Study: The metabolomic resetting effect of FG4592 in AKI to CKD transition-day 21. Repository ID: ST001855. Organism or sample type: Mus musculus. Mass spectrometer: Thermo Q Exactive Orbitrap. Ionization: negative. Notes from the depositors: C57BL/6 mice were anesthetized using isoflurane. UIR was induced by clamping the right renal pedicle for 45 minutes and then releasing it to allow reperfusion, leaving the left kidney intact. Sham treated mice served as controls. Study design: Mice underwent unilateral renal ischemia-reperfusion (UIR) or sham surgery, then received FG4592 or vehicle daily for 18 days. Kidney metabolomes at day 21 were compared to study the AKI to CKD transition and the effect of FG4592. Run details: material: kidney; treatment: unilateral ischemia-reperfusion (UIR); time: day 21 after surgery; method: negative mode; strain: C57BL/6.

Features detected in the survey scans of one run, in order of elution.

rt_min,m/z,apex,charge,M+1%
5.10,208.934,7.7e4,-,-
5.10,177.902,5.0e4,-,-
5.10,157.069,3.3e4,-,-
5.10,166.043,2.5e4,-,-
5.11,137.023,2.3e5,-,-
5.11,330.070,2.1e5,-,-
5.11,303.051,1.9e5,1,13
5.11,351.035,9.4e4,-,-
5.11,268.071,8.6e4,-,-
5.11,381.054,7.9e4,-,-
5.11,335.061,7.8e4,-,-
5.11,535.155,7.0e4,-,-
5.11,366.999,4.8e4,-,-
5.11,397.032,4.4e4,-,-
5.11,349.996,4.2e4,-,-
5.11,430.975,3.3e4,-,-
5.11,175.024,3.2e4,-,-
5.11,353.032,3.1e4,-,-
5.11,428.978,2.8e4,-,-
5.12,134.894,6.2e5,-,-
5.12,274.891,2.8e4,-,-
5.14,116.070,3.4e5,-,-
5.14,269.213,2.7e4,-,-
5.15,220.918,2.5e5,-,-
5.15,634.072,3.6e4,-,-
5.15,156.065,4.0e5,-,-
5.15,222.915,2.3e5,-,-
5.15,252.088,6.0e4,-,-
5.15,297.119,5.7e4,-,-
5.15,293.115,5.6e4,-,-
5.15,266.090,5.5e4,-,-
5.15,316.532,3.3e4,-,-
5.16,137.023,2.3e5,-,-
5.16,237.091,1.3e5,-,-
5.16,224.912,7.3e4,-,-
5.17,118.050,1.8e5,-,-
5.18,151.025,2.3e5,-,-
5.18,150.041,3.7e4,-,-
5.19,172.957,2.4e5,-,-
5.19,383.115,1.9e5,1,14
5.19,336.860,3.6e4,-,-
5.19,334.863,3.4e4,-,-
5.19,173.957,3.2e4,-,-
5.19,328.090,3.2e4,-,-
5.19,396.065,2.7e4,-,-
5.20,164.890,4.1e5,-,-
5.20,188.002,8.7e4,-,-
5.20,154.946,4.9e4,-,-
5.20,350.072,2.5e4,-,-
5.21,149.993,9.8e4,-,-
5.21,553.609,2.8e4,-,-
5.22,164.890,5.1e5,-,-
5.22,558.114,3.0e4,-,-
5.23,365.136,2.4e5,1,17
5.24,158.081,6.4e5,-,-
5.24,137.023,2.3e5,-,-
5.25,118.050,1.8e5,-,-
5.26,163.896,4.9e4,-,-
5.26,730.141,3.4e4,-,-
5.27,164.057,8.7e4,-,-
5.27,902.168,2.7e4,-,-
5.27,746.652,2.5e4,2,62
5.28,146.960,1.1e5,-,-
5.28,409.085,4.1e4,2,36
5.28,344.077,3.9e4,-,-
5.28,590.123,3.6e4,2,54
5.28,828.188,3.1e4,-,-
5.29,134.893,5.1e5,-,-
5.29,222.897,3.5e5,-,-
5.29,122.897,9.3e4,-,-
5.30,164.890,6.2e5,1,3
5.30,360.072,3.3e5,1,12
5.30,237.091,1.0e5,-,-
5.30,260.822,9.4e4,-,-
5.30,324.799,5.5e4,-,-
5.30,326.796,3.7e4,-,-
5.30,264.817,3.2e4,-,-
5.30,878.672,3.0e4,2,69
5.30,224.894,3.7e5,1,4
5.30,262.820,7.8e4,-,-
5.30,722.144,5.0e4,2,71
5.30,444.973,4.7e4,-,-
5.31,914.172,2.9e4,-,-
5.31,322.802,2.6e4,-,-
5.31,328.793,2.6e4,-,-
5.32,597.623,4.1e4,2,51
5.32,634.118,3.9e4,-,-
5.32,898.675,3.5e4,-,-
5.33,251.079,2.4e5,1,9
5.33,446.970,5.9e4,-,-
5.33,581.111,3.8e4,-,-
5.33,852.200,5.5e4,1,30
5.33,894.170,3.8e4,2,112
5.33,425.596,2.9e4,-,-
5.34,112.984,3.9e5,-,-
5.34,565.614,8.3e4,2,53
5.34,335.066,7.3e4,-,-
5.34,726.650,4.4e4,2,61
5.34,738.651,4.3e4,2,125
5.34,714.644,3.6e4,2,71
5.34,757.644,2.9e4,2,68
5.34,464.068,2.6e4,-,-
5.35,742.649,6.0e4,-,-
5.35,586.119,4.7e4,-,-
5.35,605.620,3.4e4,2,51
5.36,561.108,7.9e4,2,44
5.36,754.152,3.7e4,2,70
5.36,733.136,3.7e4,2,62
5.36,710.137,2.8e4,-,-
5.36,188.092,3.9e5,1,10
5.36,738.142,4.7e4,-,-
5.36,357.090,4.4e4,-,-
5.37,742.147,7.3e4,-,-
5.38,147.044,1.8e5,-,-
5.39,874.167,4.9e4,2,79
5.39,889.665,4.5e4,2,80
5.39,886.172,3.4e4,2,95
5.39,449.091,3.1e4,-,-
5.39,885.157,2.6e4,-,-
5.39,892.207,2.5e4,-,-
5.40,383.115,2.4e5,1,16
5.40,137.023,2.3e5,-,-
5.40,737.641,8.4e4,-,-
5.40,266.090,7.8e4,-,-
5.40,582.126,5.6e4,2,42
5.40,906.172,2.7e4,-,-
5.40,901.670,3.6e4,2,75
5.40,571.132,3.2e4,-,-
5.41,257.078,6.5e4,-,-
5.41,570.120,4.5e4,2,68
5.41,303.084,3.8e4,-,-
5.41,429.088,3.8e4,-,-
5.41,713.633,2.6e4,-,-
5.42,116.034,2.2e5,-,-
5.42,717.638,6.7e4,2,77
5.42,293.055,5.2e4,-,-
5.42,581.613,3.3e4,-,-
5.43,147.044,2.7e5,-,-
5.43,252.088,2.5e5,-,-
5.43,585.617,8.9e4,-,-
5.43,161.081,4.2e4,-,-
5.43,469.592,3.4e4,-,-
5.43,134.046,4.5e5,-,-
5.43,115.919,2.8e5,-,-
5.43,131.034,1.8e5,-,-
5.43,129.018,1.6e5,-,-
5.43,565.614,7.4e4,-,-
5.43,193.061,6.9e4,-,-
5.44,124.039,3.0e5,-,-
5.44,91.002,1.7e5,-,-
5.44,344.077,7.1e4,-,-
5.44,581.111,6.0e4,-,-
5.44,316.890,4.1e4,-,-
5.44,601.114,3.6e4,2,47
5.45,112.984,5.1e5,1,3
5.45,577.620,7.8e4,2,46
5.45,280.050,4.0e4,-,-
5.45,713.132,3.5e4,-,-
5.45,346.040,3.4e4,-,-
5.45,589.625,2.9e4,-,-
5.45,122.023,5.0e5,-,-
5.45,117.018,2.6e5,-,-
5.45,151.025,2.5e5,-,-
5.45,734.149,8.8e4,2,65
5.45,733.134,4.0e4,-,-
5.45,269.015,3.9e4,-,-
5.45,166.043,3.5e4,-,-
5.45,178.948,2.7e4,-,-
5.45,196.061,2.6e4,-,-
5.46,115.919,3.7e5,-,-
5.46,126.030,1.2e5,-,-
5.46,133.013,7.8e4,-,-
5.46,597.623,6.9e4,2,48
5.46,745.141,6.6e4,-,-
5.46,116.919,5.6e4,-,-
5.46,165.068,5.5e4,-,-
5.46,210.077,4.5e4,-,-
5.46,175.060,4.3e4,-,-
5.46,188.056,3.0e4,-,-
5.46,134.893,7.3e5,-,-
5.46,118.050,2.2e5,-,-
5.46,294.030,1.0e5,1,16
5.46,263.997,9.4e4,-,-
5.46,199.097,4.2e4,-,-
5.46,132.922,3.9e4,-,-
5.47,87.007,4.6e5,-,-
5.47,129.054,4.2e5,-,-
5.47,278.052,2.6e5,1,18
5.47,137.023,2.4e5,-,-
5.47,593.117,1.2e5,2,37
5.47,246.994,1.0e5,-,-
5.47,232.059,9.8e4,-,-
5.47,397.126,7.4e4,1,31
5.47,215.032,6.4e4,-,-
5.47,749.646,6.4e4,2,58
5.47,588.611,6.0e4,2,65
5.47,343.995,5.6e4,-,-
5.47,312.003,5.1e4,-,-
5.47,210.931,5.0e4,-,-
5.47,431.076,4.8e4,-,-
